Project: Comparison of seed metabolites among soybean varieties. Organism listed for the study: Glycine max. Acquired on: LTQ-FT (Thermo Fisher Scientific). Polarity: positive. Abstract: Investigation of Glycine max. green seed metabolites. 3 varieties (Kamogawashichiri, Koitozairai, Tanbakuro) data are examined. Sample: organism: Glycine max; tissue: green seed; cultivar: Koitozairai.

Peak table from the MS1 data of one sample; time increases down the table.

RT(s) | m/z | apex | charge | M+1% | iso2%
1229 | 614.172 | 5.7e4 | 1 | 21 | -
1229 | 519.113 | 4.6e4 | 1 | 27 | -
1229 | 1115.252 | 1.2e4 | 1 | 55 | -
1231 | 786.346 | 1.1e4 | 1 | 38 | -
1237 | 235.182 | 8.7e3 | - | - | -
1239 | 435.129 | 2.8e4 | 1 | 15 | -
1242 | 567.135 | 5.0e4 | 1 | 46 | -
1242 | 584.161 | 3.4e4 | 1 | 24 | -
1242 | 565.155 | 9.8e3 | - | - | -
1242 | 567.113 | 6.9e3 | 1 | 25 | -
1247 | 531.244 | 1.2e4 | - | - | -
1253 | 810.415 | 1.4e4 | - | - | -
1256 | 537.124 | 2.7e4 | 1 | 28 | -
1256 | 554.151 | 1.6e4 | 1 | 36 | -
1261 | 681.166 | 1.1e4 | - | - | -
1261 | 613.140 | 7.0e3 | 1 | 33 | -
1274 | 251.555 | 3.2e4 | 2 | 18 | -
1274 | 1005.163 | 3.0e4 | 1 | 48 | 19
1274 | 1005.131 | 1.6e4 | 1 | 50 | 14
1274 | 1005.096 | 1.5e4 | 1 | 52 | 22
1274 | 235.180 | 1.2e4 | - | - | -
1274 | 503.077 | 1.2e4 | 1 | 20 | -
1274 | 251.564 | 1.1e4 | 2 | 19 | -
1274 | 502.608 | 8.4e3 | - | - | -
1274 | 167.705 | 6.6e3 | - | - | -
1276 | 503.118 | 7.1e5 | 1 | 21 | 2
1276 | 1005.231 | 2.4e5 | 1 | 59 | 22
1276 | 251.557 | 3.1e4 | 2 | 18 | -
1276 | 251.559 | 3.1e4 | - | - | -
1276 | 504.105 | 1.8e4 | 1 | 15 | -
1276 | 502.599 | 1.1e4 | 1 | 17 | -
1276 | 380.032 | 8.5e3 | - | - | -
1276 | 251.549 | 7.2e3 | - | - | -
1276 | 167.706 | 6.6e3 | - | - | -
1278 | 251.561 | 2.2e4 | - | - | -
1278 | 378.035 | 1.3e4 | - | - | -
1278 | 251.565 | 8.4e3 | 2 | 23 | -
1279 | 533.129 | 1.3e5 | 1 | 48 | 3
1279 | 1035.240 | 7.8e4 | 1 | 50 | 11
1279 | 533.110 | 2.5e4 | 1 | 21 | -
1279 | 733.246 | 1.1e4 | 1 | 50 | -
1279 | 1035.170 | 9.9e3 | 1 | 38 | -
1279 | 534.143 | 7.6e3 | - | - | -
1281 | 235.180 | 1.3e4 | 1 | 20 | -
1283 | 1269.615 | 6.8e3 | - | - | -
1290 | 667.298 | 2.5e4 | - | - | -
1292 | 609.218 | 1.6e4 | 1 | 23 | -
1295 | 503.191 | 3.3e4 | 1 | 26 | -
1295 | 553.119 | 8.1e3 | - | - | -
1299 | 433.113 | 2.1e5 | 1 | 15 | 2
1299 | 865.218 | 6.5e4 | 1 | 36 | -
1299 | 789.281 | 4.3e4 | 1 | 33 | -
1299 | 433.120 | 2.7e4 | 1 | 14 | 17
1299 | 216.553 | 8.1e3 | - | - | -
1299 | 216.555 | 8.1e3 | - | - | -
1304 | 711.213 | 2.7e4 | 1 | 22 | -
1306 | 521.130 | 2.1e4 | - | - | -
1319 | 810.415 | 1.6e4 | - | - | -
1322 | 741.224 | 9.6e3 | - | - | -
1322 | 610.284 | 6.4e3 | - | - | -
1325 | 503.119 | 1.8e4 | 1 | 21 | -
1327 | 639.155 | 3.5e4 | 1 | 34 | 10
1327 | 656.182 | 1.9e4 | 1 | 25 | -
1333 | 235.180 | 1.2e4 | - | - | -
1335 | 1107.561 | 9.4e3 | 1 | 51 | -
1335 | 505.134 | 8.6e3 | - | - | -
1335 | 380.032 | 8.5e3 | - | - | -
1335 | 506.138 | 6.5e3 | - | - | -
1335 | 811.419 | 6.5e3 | - | - | -
1338 | 667.224 | 8.8e3 | - | - | -
1341 | 1137.571 | 3.1e4 | 1 | 73 | 24
1343 | 609.145 | 4.2e4 | 1 | 20 | -
1343 | 626.172 | 1.2e4 | 1 | 17 | -
1349 | 235.180 | 1.3e4 | - | - | -
1349 | 572.234 | 9.9e3 | - | - | -
1349 | 555.208 | 7.4e3 | - | - | -
1351 | 435.129 | 8.0e3 | - | - | -
1354 | 609.281 | 2.7e4 | - | - | -
1354 | 589.192 | 1.4e4 | - | - | -
1354 | 624.229 | 1.1e4 | 1 | 35 | -
1359 | 235.181 | 1.0e4 | - | - | -
1359 | 607.203 | 7.5e3 | - | - | -
1362 | 775.941 | 5.8e4 | - | - | -
1362 | 776.141 | 5.5e4 | - | - | -
1362 | 969.675 | 4.3e4 | - | - | -
1362 | 776.341 | 3.4e4 | - | - | -
1362 | 969.424 | 3.3e4 | 2 | 78 | -
1362 | 776.542 | 1.9e4 | - | - | -
1362 | 970.176 | 1.8e4 | - | - | -
1362 | 969.173 | 1.5e4 | - | - | -
1362 | 641.171 | 9.5e3 | - | - | -
1362 | 775.768 | 7.9e3 | 3 | 94 | -
1364 | 775.741 | 4.6e4 | 1 | 31 | -
1364 | 775.540 | 2.0e4 | - | - | -
1364 | 860.585 | 1.6e4 | - | - | -
1364 | 860.184 | 1.4e4 | - | - | -
1364 | 579.135 | 1.3e4 | 1 | 56 | -
1364 | 903.972 | 7.1e3 | - | - | -
1364 | 1075.230 | 6.7e3 | - | - | -
1366 | 1118.723 | 1.9e4 | 1 | 64 | 26
1366 | 860.384 | 1.5e4 | - | - | -
1366 | 860.785 | 1.4e4 | - | - | -
1366 | 903.570 | 1.2e4 | - | - | -
1366 | 903.772 | 1.1e4 | - | - | -
1366 | 860.984 | 7.0e3 | - | - | -
1369 | 862.465 | 5.8e4 | - | - | -
1369 | 440.249 | 5.4e4 | 1 | 12 | -
1369 | 1078.400 | 4.4e4 | 1 | 53 | -
1369 | 423.222 | 1.8e4 | - | - | -
1369 | 440.257 | 1.0e4 | - | - | -
1369 | 395.191 | 9.7e3 | - | - | -
1369 | 903.371 | 7.4e3 | - | - | -
1369 | 440.264 | 6.8e3 | - | - | -
1371 | 639.155 | 6.5e4 | 1 | 32 | 14
1371 | 656.182 | 5.9e4 | 1 | 22 | -
1371 | 433.098 | 3.4e4 | 1 | 14 | -
1371 | 1277.307 | 2.0e4 | 1 | 59 | -
1371 | 657.166 | 1.9e4 | 1 | 33 | -
1371 | 621.145 | 1.4e4 | - | - | -
1371 | 1294.334 | 1.0e4 | 1 | 66 | -
1371 | 639.128 | 1.0e4 | 1 | 39 | -
1371 | 415.087 | 8.4e3 | - | - | -
1371 | 656.153 | 7.5e3 | - | - | -
1371 | 1033.340 | 6.8e3 | 1 | 64 | -
1374 | 1107.560 | 1.9e4 | 1 | 64 | 24
1378 | 259.551 | 8.5e3 | - | - | -
1382 | 1127.251 | 3.0e4 | 1 | 59 | 25
1382 | 626.172 | 1.7e4 | - | - | -
1382 | 235.181 | 1.3e4 | 1 | 19 | -
1384 | 609.145 | 3.9e4 | 1 | 21 | -
1384 | 520.099 | 1.8e4 | 1 | 14 | -
1384 | 376.038 | 1.7e4 | 1 | 14 | -
1384 | 1037.148 | 1.3e4 | 1 | 59 | 18
1384 | 380.032 | 9.7e3 | 1 | 22 | -
1384 | 1037.115 | 7.2e3 | 1 | 65 | -
1384 | 1038.246 | 7.0e3 | - | - | -
1386 | 519.113 | 6.2e5 | 1 | 23 | 4
1386 | 1037.218 | 1.0e5 | 1 | 46 | 16
1386 | 259.553 | 2.9e4 | 2 | 16 | -
1386 | 259.557 | 1.9e4 | 2 | 19 | -
1386 | 259.555 | 1.8e4 | 2 | 19 | -
1386 | 259.560 | 8.1e3 | 2 | 29 | -
1386 | 259.546 | 6.8e3 | 2 | 24 | -
1388 | 259.562 | 6.9e3 | - | - | -
1388 | 1037.289 | 6.9e3 | 1 | 45 | 26
1396 | 656.182 | 1.2e4 | - | - | -
1396 | 1097.244 | 1.2e4 | 1 | 53 | 15
1396 | 403.086 | 7.6e3 | - | - | -
1398 | 639.156 | 7.1e3 | - | - | -
1401 | 579.135 | 4.0e4 | 1 | 50 | 10
1401 | 596.161 | 3.4e4 | 1 | 34 | 9
1401 | 403.087 | 1.6e4 | 1 | 20 | -
1401 | 385.077 | 1.5e4 | 1 | 14 | -
1401 | 1157.263 | 1.5e4 | 1 | 62 | 24
1401 | 561.124 | 1.5e4 | 1 | 26 | -
1401 | 521.129 | 1.4e4 | - | - | -
1401 | 1174.290 | 1.4e4 | 1 | 62 | -
1401 | 596.169 | 7.7e3 | - | - | -
1403 | 624.307 | 3.5e4 | 2 | 83 | -
1403 | 1247.610 | 2.8e4 | 1 | 71 | 29
1403 | 994.432 | 1.0e4 | - | - | -
1406 | 743.349 | 3.5e4 | 1 | 45 | -
1408 | 899.430 | 1.1e4 | - | - | -
1413 | 626.172 | 9.8e3 | - | - | -
1413 | 609.145 | 9.3e3 | 1 | 16 | -
1416 | 478.228 | 3.1e4 | 1 | 29 | -
1416 | 921.398 | 1.8e4 | - | - | -
1416 | 443.191 | 1.2e4 | - | - | -
1421 | 1217.597 | 2.2e4 | 1 | 65 | -
1421 | 609.299 | 6.9e3 | - | - | -
1423 | 521.129 | 8.2e4 | 1 | 17 | -
1423 | 1215.581 | 1.8e4 | 1 | 68 | -
1423 | 538.156 | 6.7e3 | - | - | -
1425 | 1245.594 | 4.5e4 | 1 | 72 | 33
1425 | 623.299 | 3.0e4 | 2 | 108 | -
1425 | 624.804 | 6.4e3 | - | - | -
1428 | 1107.560 | 1.0e4 | 1 | 72 | -
1431 | 966.434 | 1.7e4 | 1 | 24 | -
1431 | 773.349 | 1.6e4 | - | - | -
1431 | 966.184 | 1.6e4 | 2 | 78 | -
1431 | 784.754 | 1.3e4 | - | - | -
1431 | 980.439 | 1.2e4 | - | - | -
1431 | 773.148 | 1.2e4 | 1 | 35 | -
1431 | 667.307 | 1.1e4 | 2 | 55 | -
1431 | 785.153 | 1.0e4 | - | - | -
1431 | 773.749 | 8.2e3 | - | - | -
1431 | 980.689 | 8.0e3 | 2 | 70 | -
1431 | 980.941 | 7.0e3 | - | - | -
1431 | 773.949 | 6.5e3 | - | - | -
1434 | 848.392 | 2.6e4 | 1 | 47 | -
1434 | 773.549 | 1.4e4 | - | - | -
1434 | 784.953 | 1.1e4 | - | - | -
1434 | 605.208 | 1.0e4 | - | - | -
1434 | 966.934 | 9.7e3 | - | - | -
1434 | 784.553 | 8.2e3 | 1 | 35 | -
1436 | 1091.566 | 7.7e3 | - | - | -
1439 | 1215.582 | 3.6e4 | 1 | 70 | 25
1439 | 945.506 | 2.6e4 | 1 | 50 | -
1439 | 1337.639 | 2.1e4 | 1 | 76 | -
1439 | 608.294 | 8.4e3 | - | - | -
1450 | 829.349 | 7.9e3 | - | - | -
1453 | 1353.635 | 1.3e4 | 1 | 80 | -
1455 | 666.299 | 2.0e4 | 2 | 62 | -
1455 | 235.181 | 1.3e4 | - | - | -
1458 | 1307.629 | 1.3e4 | 1 | 59 | -
1458 | 915.495 | 7.0e3 | - | - | -
1464 | 1008.711 | 6.4e3 | 2 | 97 | -
1472 | 537.124 | 7.0e3 | - | - | -
1480 | 1061.552 | 6.4e3 | - | - | -
1483 | 695.219 | 1.8e4 | 1 | 38 | -
1488 | 380.032 | 8.6e3 | - | - | -
1491 | 1091.565 | 4.9e4 | 1 | 56 | 20
1493 | 524.141 | 8.6e3 | - | - | -
1504 | 645.313 | 1.3e4 | 2 | 100 | -
1504 | 1289.619 | 1.0e4 | - | - | -
1507 | 235.181 | 1.3e4 | - | - | -
1515 | 810.416 | 1.7e4 | - | - | -
1517 | 1191.581 | 1.2e4 | 1 | 59 | -
1517 | 610.284 | 8.3e3 | - | - | -
1523 | 1075.571 | 1.9e4 | 1 | 59 | 22
1536 | 235.180 | 1.3e4 | - | - | -
1536 | 1395.647 | 1.2e4 | 1 | 100 | 42
1536 | 1107.561 | 1.1e4 | 1 | 57 | 27
1536 | 698.325 | 8.2e3 | 2 | 70 | -
1536 | 975.518 | 6.7e3 | 1 | 78 | -
1539 | 929.511 | 1.0e4 | 1 | 50 | -
1547 | 609.281 | 3.1e4 | - | - | -
1547 | 810.917 | 1.5e4 | 2 | 50 | -
1554 | 727.329 | 1.6e5 | 2 | 82 | -
1556 | 727.346 | 1.4e4 | 1 | 58 | -
1556 | 1045.559 | 8.7e3 | 1 | 61 | -
1565 | 698.325 | 4.4e4 | 2 | 52 | -
1565 | 1395.646 | 1.8e4 | 1 | 108 | 30
1565 | 975.518 | 1.2e4 | 1 | 70 | -
1565 | 698.293 | 6.9e3 | 2 | 60 | -
1568 | 235.180 | 1.4e4 | - | - | -
1570 | 1107.515 | 5.5e4 | 1 | 70 | 29
1570 | 719.331 | 3.6e4 | 2 | 75 | -
1570 | 380.032 | 9.5e3 | - | - | -
1570 | 1107.433 | 7.3e3 | - | - | -
1570 | 929.510 | 7.0e3 | - | - | -
1575 | 666.318 | 1.2e4 | 2 | 73 | -
1575 | 899.501 | 9.4e3 | - | - | -
1586 | 265.144 | 8.8e3 | - | - | -
1586 | 690.327 | 7.7e3 | 2 | 74 | -
1586 | 1379.650 | 6.4e3 | 1 | 77 | -
1589 | 265.143 | 1.0e4 | - | - | -
1597 | 1231.612 | 2.1e4 | 1 | 60 | 19
1597 | 616.310 | 1.1e4 | 2 | 82 | -
1602 | 975.518 | 7.5e3 | 1 | 72 | -
1602 | 945.508 | 6.9e3 | 1 | 48 | -
1605 | 235.182 | 1.1e4 | - | - | -
1608 | 665.310 | 8.6e3 | 1 | 34 | -
1611 | 646.302 | 2.1e4 | 2 | 57 | -
1611 | 1233.592 | 1.1e4 | 1 | 70 | -
1621 | 1119.727 | 1.1e4 | - | - | -
1624 | 235.180 | 1.4e4 | - | - | -
1624 | 659.310 | 1.2e4 | 2 | 88 | -
1624 | 1317.615 | 9.7e3 | 1 | 71 | -
1641 | 1085.555 | 3.2e4 | 1 | 64 | 17
1641 | 1233.591 | 2.8e4 | 1 | 67 | 21
1641 | 617.300 | 1.5e4 | 2 | 81 | -
1641 | 1160.076 | 1.0e4 | - | - | -
1657 | 719.331 | 4.5e4 | 2 | 73 | -
1657 | 975.518 | 1.9e4 | 1 | 68 | 24
1660 | 1437.659 | 8.0e4 | 1 | 96 | 29
1660 | 1438.163 | 6.8e4 | 2 | 112 | -
1660 | 1437.807 | 1.1e4 | 2 | 110 | -
1660 | 1437.516 | 1.0e4 | 1 | 90 | 33
1660 | 1438.021 | 8.6e3 | 2 | 105 | -
1662 | 719.296 | 6.9e3 | 2 | 75 | -
1665 | 1422.652 | 9.0e3 | 2 | 150 | -
1673 | 235.180 | 1.3e4 | 1 | 18 | -
1675 | 1055.544 | 9.9e3 | 1 | 59 | -
1678 | 235.182 | 1.1e4 | 1 | 22 | -
1684 | 1421.663 | 5.1e4 | 1 | 96 | 45
1684 | 1422.165 | 3.4e4 | 2 | 142 | -
1684 | 711.334 | 3.0e4 | 2 | 58 | -
1684 | 959.523 | 1.2e4 | 1 | 79 | -
1684 | 1421.600 | 8.9e3 | 1 | 79 | -
1684 | 1421.738 | 6.6e3 | 1 | 83 | 37
1687 | 704.326 | 1.4e4 | 2 | 62 | -
1687 | 1414.655 | 1.3e4 | 2 | 131 | -
1687 | 1407.654 | 8.7e3 | 1 | 103 | -
1689 | 1252.599 | 7.9e3 | 2 | 132 | -
1692 | 1083.539 | 3.7e4 | 1 | 66 | 24
1692 | 1083.506 | 6.6e3 | 1 | 49 | -
1695 | 811.419 | 7.3e3 | - | - | -
1698 | 235.180 | 1.5e4 | - | - | -
1705 | 687.323 | 3.7e4 | 2 | 72 | -
1705 | 1373.640 | 1.5e4 | 1 | 72 | -
1705 | 1099.535 | 8.5e3 | 1 | 68 | 31
1711 | 235.181 | 1.3e4 | - | - | -
1719 | 1391.652 | 1.5e4 | 1 | 81 | -
1719 | 696.328 | 1.5e4 | 2 | 77 | -
1719 | 929.511 | 8.2e3 | 1 | 42 | -
1727 | 1087.570 | 2.6e4 | 1 | 60 | -
1727 | 1053.528 | 2.1e4 | 1 | 55 | -
1730 | 380.032 | 1.0e4 | - | - | -
1733 | 1083.539 | 2.6e4 | 1 | 62 | 20
1733 | 235.180 | 1.4e4 | - | - | -
1741 | 1245.594 | 3.4e4 | 1 | 80 | -
1741 | 1113.550 | 1.2e4 | 1 | 60 | -
1744 | 1260.599 | 1.1e4 | 2 | 127 | -
1750 | 813.464 | 1.7e4 | 1 | 40 | -
1750 | 1275.382 | 8.9e3 | 3 | 121 | -
1750 | 1275.441 | 8.1e3 | 1 | 73 | 22
1752 | 1275.603 | 1.1e5 | 1 | 87 | 28
1752 | 1276.105 | 8.1e4 | 2 | 122 | -
1752 | 638.305 | 2.8e4 | 2 | 51 | -
1752 | 945.506 | 7.3e3 | - | - | -
1752 | 1284.118 | 7.1e3 | 2 | 133 | -
1752 | 1276.384 | 6.8e3 | 3 | 123 | -
1763 | 1361.604 | 9.9e3 | - | - | -
1763 | 681.304 | 9.3e3 | - | - | -
1771 | 235.180 | 1.5e4 | 1 | 18 | -
1777 | 1061.552 | 8.4e3 | - | - | -
1779 | 1245.593 | 9.0e4 | 1 | 87 | 34
1779 | 1246.095 | 5.6e4 | 2 | 139 | -
1779 | 623.299 | 2.0e4 | 2 | 99 | -
1779 | 783.453 | 1.7e4 | 1 | 58 | 18
1779 | 1254.105 | 1.6e4 | 2 | 150 | -
1779 | 1057.559 | 7.3e3 | 1 | 53 | -
1779 | 1262.619 | 7.2e3 | 2 | 92 | -
1779 | 1245.382 | 6.5e3 | 3 | 123 | -
1787 | 959.522 | 4.5e4 | 1 | 62 | 22
1787 | 1053.528 | 8.1e3 | 1 | 64 | -
1787 | 959.461 | 6.4e3 | 1 | 46 | -
1795 | 1032.575 | 7.6e3 | - | - | -
1806 | 1073.554 | 3.3e4 | 1 | 71 | 23
1806 | 235.180 | 1.5e4 | - | - | -
1809 | 1045.451 | 1.0e4 | 1 | 53 | -
1809 | 1045.412 | 9.8e3 | 1 | 54 | 16
1809 | 1045.514 | 8.5e3 | - | - | -
1811 | 1045.558 | 1.0e5 | 1 | 64 | 23
1811 | 1045.486 | 1.7e4 | 1 | 57 | 20
1816 | 913.516 | 1.6e4 | 1 | 41 | -
1816 | 635.416 | 1.1e4 | 1 | 48 | -
1816 | 930.542 | 8.2e3 | - | - | -
1816 | 617.406 | 6.6e3 | 1 | 37 | -
1819 | 235.180 | 1.5e4 | 1 | 18 | -
1828 | 235.181 | 1.5e4 | - | - | -
1828 | 943.386 | 6.4e3 | 1 | 52 | -
1830 | 943.525 | 2.5e5 | 1 | 55 | 19
1830 | 943.466 | 3.3e4 | 1 | 56 | 18
1830 | 471.749 | 1.4e4 | 2 | 52 | -
1830 | 471.757 | 1.2e4 | 2 | 61 | -
1830 | 471.765 | 8.6e3 | 2 | 37 | -
1855 | 610.284 | 7.3e3 | 1 | 14 | -
1858 | 810.917 | 1.5e4 | - | - | -
1858 | 1045.559 | 1.5e4 | 1 | 57 | 19
1864 | 1043.542 | 1.5e4 | 1 | 59 | -
1869 | 1015.547 | 4.0e4 | 1 | 49 | 17
1872 | 235.180 | 1.5e4 | - | - | -
1872 | 625.276 | 6.5e3 | - | - | -
1875 | 1029.528 | 1.6e4 | 1 | 57 | 18
1880 | 1085.555 | 6.5e3 | 1 | 42 | -
1883 | 927.496 | 7.3e3 | - | - | -
1890 | 913.516 | 9.9e4 | 1 | 39 | 9
1890 | 235.180 | 1.6e4 | - | - | -
1893 | 899.501 | 1.2e4 | 1 | 39 | -
1893 | 913.552 | 8.1e3 | 1 | 56 | 16
1897 | 646.110 | 1.3e4 | 1 | 35 | 39
1899 | 269.080 | 1.1e5 | 1 | 5 | 2
1899 | 537.155 | 6.9e4 | 1 | 27 | 6
1899 | 270.084 | 3.0e4 | 1 | 8 | -
1899 | 269.076 | 2.3e4 | 1 | 16 | 9
1899 | 269.084 | 1.8e4 | 1 | 19 | 14
1899 | 877.355 | 1.8e4 | 1 | 42 | 11
1899 | 269.071 | 1.6e4 | 1 | 19 | -
1899 | 269.077 | 1.4e4 | 1 | 25 | 14
1899 | 537.135 | 1.2e4 | 1 | 29 | -
1899 | 134.539 | 7.4e3 | - | - | -
1904 | 1123.678 | 8.2e3 | 1 | 57 | -
1906 | 235.181 | 1.2e4 | - | - | -
1906 | 1139.654 | 8.3e3 | 1 | 68 | -
1915 | 941.510 | 3.5e4 | 1 | 55 | 15
1917 | 378.035 | 1.4e4 | - | - | -
1917 | 1085.437 | 1.1e4 | 1 | 64 | 24
1917 | 542.758 | 1.1e4 | 2 | 51 | -
1917 | 380.032 | 1.1e4 | - | - | -
1920 | 1085.551 | 1.6e5 | 1 | 62 | 20
1920 | 797.468 | 5.2e4 | 1 | 37 | 7
1920 | 542.768 | 1.2e4 | 2 | 62 | -
1931 | 1139.653 | 7.1e3 | - | - | -
1934 | 449.266 | 1.2e4 | 1 | 37 | -
1934 | 610.284 | 7.1e3 | - | - | -
1937 | 1118.723 | 2.2e4 | - | - | -
1937 | 714.552 | 1.2e4 | 1 | 60 | 13
1939 | 1117.579 | 2.9e4 | 1 | 65 | 22
1939 | 235.180 | 1.6e4 | - | - | -
1945 | 1056.576 | 7.4e3 | 1 | 57 | -
1948 | 1039.547 | 6.1e4 | 2 | 87 | -
1948 | 761.448 | 1.3e4 | 1 | 65 | 21
1948 | 1039.476 | 1.1e4 | 2 | 92 | -
1948 | 1039.403 | 9.3e3 | 2 | 107 | -
1948 | 1039.441 | 8.5e3 | 2 | 102 | -
1948 | 893.491 | 8.4e3 | 1 | 60 | -
1948 | 1040.479 | 8.0e3 | 1 | 14 | -
1948 | 1039.609 | 7.7e3 | 3 | 112 | -
